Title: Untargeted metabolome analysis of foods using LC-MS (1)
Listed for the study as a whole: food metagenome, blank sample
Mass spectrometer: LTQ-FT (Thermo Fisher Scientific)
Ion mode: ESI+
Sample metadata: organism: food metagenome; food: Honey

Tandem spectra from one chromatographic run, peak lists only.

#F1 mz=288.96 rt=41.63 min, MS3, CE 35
{271.0735, 100}
{229.1413, 67}
{223.0100, 60}
{179.0742, 53}
{253.0030, 44}
{108.9354, 38}
{154.7471, 34}
{169.1940, 32}
{191.3716, 18}
{127.1652, 15}
{261.0993, 15}
{243.1960, 12}

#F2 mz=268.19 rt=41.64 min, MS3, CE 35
{212.1684, 100}
{252.4650, 4}
{121.0703, 2}

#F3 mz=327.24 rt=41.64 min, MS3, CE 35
{309.1398, 100}
{283.2156, 58}
{281.1907, 11}
{282.5507, 8}

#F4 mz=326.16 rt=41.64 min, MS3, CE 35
{308.2085, 100}
{282.2141, 36}
{280.3257, 9}
{282.9649, 2}
{309.3132, 1}

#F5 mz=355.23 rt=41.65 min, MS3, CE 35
{203.1345, 100}
{193.1798, 6}
{337.1419, 3}

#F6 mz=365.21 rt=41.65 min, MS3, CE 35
{305.1925, 100}
{203.0286, 40}
{275.2227, 19}
{306.2572, 9}
{245.0791, 5}

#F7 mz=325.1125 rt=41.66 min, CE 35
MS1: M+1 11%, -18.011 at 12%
{288.8989, 100}
{268.2394, 47}
{269.2752, 31}
{271.0807, 19}
{306.9872, 19}
{162.9102, 15}
{253.0168, 13}
{144.9625, 7}
{272.8226, 6}
{258.2617, 5}
{259.0420, 4}
{278.8918, 4}
{247.1634, 3}
{296.9175, 3}
{126.9860, 3}
{287.7424, 3}
{286.7670, 2}
{135.0968, 2}
{212.0734, 1}
{210.8842, 1}

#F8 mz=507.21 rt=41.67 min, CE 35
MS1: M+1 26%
{345.1007, 100}
{489.1887, 86}
{309.1231, 31}
{200.9490, 19}
{471.3369, 18}
{327.2113, 15}
{434.7704, 11}
{446.7288, 9}
{479.3796, 7}
{490.3768, 6}
{448.1407, 5}
{214.9847, 5}
{245.0468, 5}
{334.2977, 5}
{354.8467, 4}
{486.8440, 4}
{222.2779, 3}
{165.1667, 3}
{468.4009, 3}
{183.1444, 3}
{263.0962, 2}
{464.3725, 2}
{391.3733, 2}
{287.0662, 2}
{419.0415, 2}
{191.9942, 1}
{392.4619, 1}

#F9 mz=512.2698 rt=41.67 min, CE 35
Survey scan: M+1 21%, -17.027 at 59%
{494.3432, 100}
{495.0635, 88}
{488.4111, 35}
{152.9909, 34}
{170.8430, 28}
{428.4002, 27}
{266.3240, 25}
{324.8889, 22}
{458.0074, 18}
{332.7072, 13}
{452.4296, 13}
{423.3156, 13}
{466.1114, 12}
{468.5744, 12}
{323.0508, 12}
{476.7396, 11}
{450.3299, 9}
{331.6739, 7}
{350.9830, 6}
{509.0811, 3}

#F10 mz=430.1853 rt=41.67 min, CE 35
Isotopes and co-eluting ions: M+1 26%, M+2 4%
{326.1785, 100}
{327.1501, 45}
{413.3269, 4}
{412.2440, 4}

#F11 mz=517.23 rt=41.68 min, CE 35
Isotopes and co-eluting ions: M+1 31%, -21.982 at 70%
{355.2505, 100}
{365.2208, 23}
{356.2739, 3}
{305.2224, 1}
{366.2327, 1}

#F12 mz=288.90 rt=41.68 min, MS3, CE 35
{270.8595, 100}
{252.9594, 74}
{271.4798, 63}
{261.2604, 46}
{126.8342, 25}
{180.8877, 25}
{160.9489, 19}
{144.8994, 17}

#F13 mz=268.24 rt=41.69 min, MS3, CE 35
{212.0809, 100}
{252.1964, 9}
{213.1046, 5}
{184.1120, 2}
{165.8681, 1}

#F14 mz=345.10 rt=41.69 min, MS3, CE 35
{182.9457, 100}
{201.1938, 52}
{327.2137, 41}
{291.6064, 30}
{245.1756, 26}
{127.0839, 21}
{317.2220, 19}
{309.3261, 9}
{328.5311, 8}
{161.1471, 7}

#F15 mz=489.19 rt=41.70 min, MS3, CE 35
{471.3146, 100}
{327.0913, 82}
{472.3222, 65}
{345.3125, 59}
{470.5779, 39}
{369.1153, 38}
{453.5027, 32}
{375.1642, 24}
{441.4516, 23}
{416.3969, 23}
{435.2340, 19}
{300.1375, 17}
{309.3345, 17}
{379.1596, 16}
{430.3130, 13}
{411.3211, 12}
{182.9859, 10}
{336.3201, 10}
{391.0929, 9}
{413.2379, 8}
{360.4463, 8}
{428.8329, 7}
{166.9455, 7}
{282.2066, 6}
{311.3143, 6}
{409.4442, 6}
{290.5471, 6}
{306.9559, 6}

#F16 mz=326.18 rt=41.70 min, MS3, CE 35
{308.1403, 100}
{282.2543, 39}
{280.2087, 8}
{309.2165, 5}
{283.2391, 2}
{146.2078, 2}

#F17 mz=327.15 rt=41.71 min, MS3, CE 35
{309.2403, 100}
{283.2793, 60}
{281.3102, 8}
{282.5284, 6}
{265.2188, 1}

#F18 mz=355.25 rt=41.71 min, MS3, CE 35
{203.0160, 100}
{193.0460, 20}
{235.1811, 7}
{185.0961, 4}

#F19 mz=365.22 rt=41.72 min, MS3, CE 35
{305.0927, 100}
{202.7948, 34}
{275.1419, 10}
{93.3080, 9}
{245.1812, 6}

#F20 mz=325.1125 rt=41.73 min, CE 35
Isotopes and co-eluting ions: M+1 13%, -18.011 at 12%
{268.1660, 100}
{288.9987, 69}
{269.2472, 38}
{288.3539, 19}
{271.0928, 16}
{307.1841, 13}
{258.7319, 12}
{252.9263, 7}
{144.8333, 5}
{212.0091, 4}
{272.8188, 4}
{216.9020, 4}
{247.1043, 3}
{126.9002, 3}
{257.9766, 3}
{199.0575, 2}
{235.0958, 2}
{240.9479, 2}
{210.7954, 1}
{279.0908, 1}

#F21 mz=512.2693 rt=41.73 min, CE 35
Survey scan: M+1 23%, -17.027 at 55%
{494.9426, 100}
{494.1771, 80}
{476.2581, 26}
{458.4352, 16}
{350.2996, 15}
{365.2951, 9}
{324.7339, 8}
{153.1954, 7}
{466.3298, 6}
{360.1090, 6}
{502.5651, 6}
{477.2987, 5}
{503.3623, 5}
{421.9802, 4}
{333.0153, 4}
{409.7203, 4}
{430.4176, 3}
{307.1663, 3}
{447.8798, 3}
{362.2984, 3}
{345.7380, 3}
{359.3652, 3}
{295.0500, 2}
{302.2609, 2}
{266.0087, 2}
{427.7474, 2}
{428.4805, 2}
{332.1766, 2}

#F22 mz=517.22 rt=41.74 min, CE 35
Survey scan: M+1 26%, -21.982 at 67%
{355.2133, 100}
{365.2377, 22}
{356.3267, 12}
{365.9872, 1}
{305.0955, 1}
{426.2576, 1}
{203.1375, 1}

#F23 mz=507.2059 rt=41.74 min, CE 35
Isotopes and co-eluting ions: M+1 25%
{489.1771, 100}
{345.1776, 99}
{309.1775, 44}
{327.1779, 31}
{201.0087, 13}
{182.9236, 10}
{453.5005, 7}
{470.9729, 7}
{498.7012, 5}
{390.4549, 4}
{311.2859, 3}
{278.7960, 3}
{332.2646, 3}
{475.7187, 3}
{188.1194, 2}
{165.1611, 2}
{411.2489, 2}
{299.3653, 2}
{329.0260, 1}
{448.8542, 1}
{490.8470, 1}
{435.3443, 1}
{444.6664, 1}
{416.3547, 1}

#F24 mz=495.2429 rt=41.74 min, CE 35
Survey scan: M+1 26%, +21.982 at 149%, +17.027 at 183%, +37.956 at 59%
{152.9953, 100}
{477.1174, 65}
{333.1216, 59}
{332.0999, 49}
{459.3206, 38}
{478.3727, 37}
{324.9582, 33}
{296.1537, 31}
{199.9912, 28}
{441.4120, 26}
{451.3627, 25}
{171.0772, 16}
{285.9712, 15}
{387.3545, 14}
{314.1543, 11}
{373.3998, 11}
{213.2109, 11}
{324.0268, 10}
{363.2859, 10}
{450.4258, 9}
{288.8567, 9}
{360.3272, 9}
{421.2819, 8}
{449.4490, 8}
{377.1046, 8}
{163.0587, 7}
{415.3848, 7}
{390.4798, 6}

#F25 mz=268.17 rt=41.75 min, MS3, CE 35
{212.1474, 100}
{252.2082, 7}
{184.1893, 1}
{155.9181, 1}

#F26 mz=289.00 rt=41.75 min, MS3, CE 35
{252.8645, 100}
{271.1424, 55}
{156.9753, 29}
{199.1277, 19}
{165.1751, 19}
{126.9520, 13}
{261.2135, 5}

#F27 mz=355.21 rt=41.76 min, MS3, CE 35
{203.0192, 100}
{193.0980, 39}
{265.2229, 32}
{184.9225, 23}
{175.1482, 8}

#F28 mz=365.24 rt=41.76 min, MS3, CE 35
{305.2489, 100}
{203.0831, 35}
{275.3070, 24}
{276.2006, 7}
{274.6947, 6}
{306.4261, 6}
{185.1460, 6}
{245.1807, 3}
{271.2397, 3}
{347.2313, 3}
{204.0901, 1}
{246.3279, 1}

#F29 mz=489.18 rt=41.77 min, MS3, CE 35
{471.0768, 100}
{416.4048, 45}
{279.2319, 45}
{299.0515, 45}
{472.2463, 44}
{345.1211, 34}
{327.5452, 28}
{453.2498, 22}
{417.3831, 18}
{215.1875, 17}
{328.2939, 14}
{454.2677, 12}
{429.3602, 11}
{304.7240, 10}
{418.1964, 10}
{188.8457, 8}
{270.0675, 8}
{368.3254, 8}
{423.4687, 7}
{422.4203, 7}
{309.2859, 7}
{263.8906, 6}
{293.3292, 6}
{387.2518, 6}
{283.1589, 6}
{355.2127, 5}
{234.0247, 5}
{265.2495, 5}

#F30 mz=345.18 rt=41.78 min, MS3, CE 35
{328.3025, 100}
{182.9695, 83}
{291.1150, 43}
{278.7892, 37}
{327.3822, 33}
{309.2195, 21}
{165.0051, 17}
{273.0300, 14}
{137.1212, 13}
{299.3005, 12}
{286.3774, 9}
{155.2556, 5}
{263.0911, 4}
{245.6748, 3}
